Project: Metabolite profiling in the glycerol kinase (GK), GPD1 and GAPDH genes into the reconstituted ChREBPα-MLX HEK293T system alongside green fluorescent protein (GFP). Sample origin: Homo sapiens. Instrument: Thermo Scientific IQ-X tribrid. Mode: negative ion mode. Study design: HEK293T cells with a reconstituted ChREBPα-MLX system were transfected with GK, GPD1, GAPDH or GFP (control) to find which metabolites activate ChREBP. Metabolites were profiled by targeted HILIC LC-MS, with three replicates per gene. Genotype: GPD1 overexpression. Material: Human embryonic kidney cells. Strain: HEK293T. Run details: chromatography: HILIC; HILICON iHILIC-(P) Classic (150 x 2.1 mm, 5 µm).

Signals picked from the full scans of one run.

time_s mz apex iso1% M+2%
127 217.108 4.6e5 11 -
127 127.040 4.3e5 5 5
127 131.035 3.8e5 5 -
127 554.310 3.2e5 30 -
127 542.346 2.6e5 27 -
129 87.045 1.4e6 4 -
129 136.991 6.2e5 3 4
129 275.104 3.2e5 - -
129 143.035 2.8e5 - -
130 144.067 7.1e5 6 -
132 192.034 2.7e6 6 -
132 103.040 2.7e6 - -
132 114.056 8.8e5 4 -
132 178.027 7.4e5 - -
132 357.061 6.6e5 - -
132 112.040 5.6e5 5 -
132 191.083 4.7e5 - -
132 100.040 2.9e5 - -
132 158.046 2.4e5 - -
133 115.040 1.2e6 5 -
135 94.981 7.7e5 - -
137 252.088 3.1e5 - -
144 110.976 7.6e5 1 4
146 134.047 3.8e5 - -
148 121.041 3.5e5 7 -
149 87.009 3.2e6 - -
149 103.040 9.1e5 - -
152 145.050 3.4e5 7 -
154 87.009 3.5e6 4 1
155 115.040 8.4e5 - -
158 85.029 4.4e5 13 -
158 133.050 3.6e5 - -
160 115.040 6.5e5 - -
162 129.019 5.0e6 6 1
162 85.029 1.3e6 4 -
162 88.040 3.3e5 - -
168 166.018 1.2e6 4 4
168 130.051 1.2e6 5 -
168 160.061 9.5e5 6 1
168 115.004 4.2e5 4 -
168 252.087 3.0e5 - -
171 218.103 6.9e6 10 1
171 168.066 1.9e6 8 -
172 88.040 9.7e5 2 -
174 190.072 1.5e6 7 1
174 94.980 1.2e6 - -
174 126.905 9.2e5 - -
174 190.018 5.7e5 7 4
174 281.099 5.6e5 9 2
174 173.045 3.5e5 7 -
174 146.046 2.9e5 5 -
174 76.970 2.5e5 - -
177 90.028 4.4e5 - -
185 89.024 1.8e7 - -
202 89.024 4.1e7 - -
211 90.028 1.6e6 - -
219 187.042 6.9e6 7 -
220 181.050 2.8e5 12 -
226 186.045 1.7e6 4 -
226 221.012 7.1e5 - -
226 293.033 2.7e5 - -
229 89.024 5.9e7 0 1
229 90.028 2.4e6 1 1
229 87.009 3.0e5 - -
233 103.040 2.2e6 4 -
233 160.061 7.8e5 7 -
233 116.035 5.3e5 - -
233 73.029 2.9e5 - -
233 208.061 2.9e5 - -
233 199.037 2.7e5 - -
234 152.002 3.5e6 3 4
234 119.035 4.7e5 4 -
236 146.046 6.0e6 5 1
236 102.056 3.2e5 3 -
237 217.083 2.5e5 7 3
239 94.980 4.1e5 - -
239 326.124 2.8e5 17 3
239 91.040 2.8e5 4 -
241 112.052 3.4e5 4 -
242 94.980 4.2e5 - -
244 124.991 1.5e6 2 4
250 475.190 4.4e5 18 8
253 89.024 2.3e7 3 -
253 237.091 8.1e6 8 4
253 136.007 4.9e5 4 5
253 257.078 4.2e5 10 -
253 76.970 3.2e5 - -
254 128.035 9.2e7 0 1
254 89.024 2.0e7 4 -
254 129.039 5.7e6 2 1
254 94.981 1.2e6 - -
254 187.042 7.4e5 6 -
254 144.030 7.0e5 6 -
254 126.020 5.2e5 4 25
254 82.030 3.6e5 3 -
254 87.009 3.2e5 - -
254 112.986 2.9e5 - -
256 176.056 2.8e5 5 -
260 322.114 2.8e5 13 -
260 76.970 2.6e5 - -
263 217.083 3.3e6 8 1
263 455.181 6.7e5 18 4
265 74.025 9.0e5 2 -
266 146.046 1.3e7 5 1
266 116.035 8.8e5 4 -
266 98.025 3.5e5 5 -
266 104.035 3.1e5 2 -
269 74.025 8.4e5 3 -
270 164.071 1.4e7 10 -
270 80.917 8.8e5 - -
270 147.045 8.4e5 - -
272 78.919 8.3e5 - -
273 187.072 5.4e5 6 10
275 80.917 6.2e5 - -
279 78.919 4.2e5 - -
282 203.067 2.6e5 8 -
288 89.024 5.1e6 - -
290 94.981 8.6e5 - -
299 74.025 4.7e5 - -
301 130.087 1.7e7 0 -
301 131.091 1.2e6 2 -
301 121.051 4.2e5 4 -
301 147.049 3.7e5 - -
302 151.026 2.2e6 5 -
302 74.025 3.3e5 - -
305 116.072 2.7e5 5 -
310 96.970 4.1e5 - -
314 192.033 6.9e5 6 4
316 139.051 3.1e5 7 -
317 130.087 1.2e7 0 -
317 131.091 8.0e5 2 -
317 96.970 6.6e5 - -
320 96.970 9.0e5 - -
325 148.044 1.7e6 5 4
326 187.072 4.2e6 7 -
326 185.057 7.5e5 7 4
326 229.048 2.9e5 8 33
328 256.059 9.1e5 9 32
334 310.096 3.2e5 11 3
335 203.067 5.3e6 7 1
335 173.057 2.2e6 6 1
335 243.062 2.2e6 9 2
335 94.981 8.4e5 - -
337 89.024 1.0e7 4 1
337 96.970 3.3e6 1 36
337 203.082 1.4e6 12 -
337 90.028 3.9e5 - -
337 135.030 2.7e5 4 16
337 418.183 2.7e5 16 -
338 208.934 1.4e6 - -
338 186.113 9.2e5 9 -
338 230.103 6.4e5 11 1
338 157.025 6.0e5 6 -
338 210.931 5.4e5 - -
338 113.036 4.2e5 4 -
338 108.902 2.9e5 - -
338 92.928 2.5e5 - -
341 269.054 2.6e5 9 33
343 96.970 1.0e6 - -
346 155.046 6.0e5 5 -
347 256.094 6.1e5 10 1
351 146.082 4.8e5 5 -
354 187.038 3.1e6 5 34
354 255.035 7.9e5 4 3
355 192.033 1.6e6 6 4
355 233.078 1.2e6 8 1
355 274.104 3.4e5 10 -
355 333.012 2.4e5 14 5
357 152.996 2.0e6 3 1
360 116.072 3.6e6 5 -
360 392.167 5.3e5 16 3
360 175.072 2.5e5 7 -
361 155.046 4.1e5 6 -
363 173.057 8.1e6 7 1
363 180.033 7.3e5 6 5
363 386.114 4.2e5 14 3
363 127.051 2.5e5 5 -
364 236.060 3.7e5 8 5
366 90.028 4.4e5 - -
366 102.020 3.2e5 - -
367 105.019 6.8e5 3 -
367 112.986 6.5e5 - -
367 129.056 3.1e5 7 -
369 114.056 2.4e7 0 -
369 115.059 1.3e6 2 -
369 87.009 4.4e5 3 -
369 132.030 4.4e5 - -
369 119.035 4.2e5 7 -
369 187.097 3.5e5 - -
370 360.087 1.1e6 14 3
370 142.051 5.8e5 7 -
372 96.970 6.3e6 1 37
372 367.105 2.5e6 14 3
372 366.109 6.5e5 - -
372 101.024 5.1e5 5 -
372 131.035 3.6e5 8 -
372 132.868 3.0e5 - -
373 215.032 5.9e7 7 34
373 89.024 1.7e7 0 1
373 179.056 1.0e7 6 1
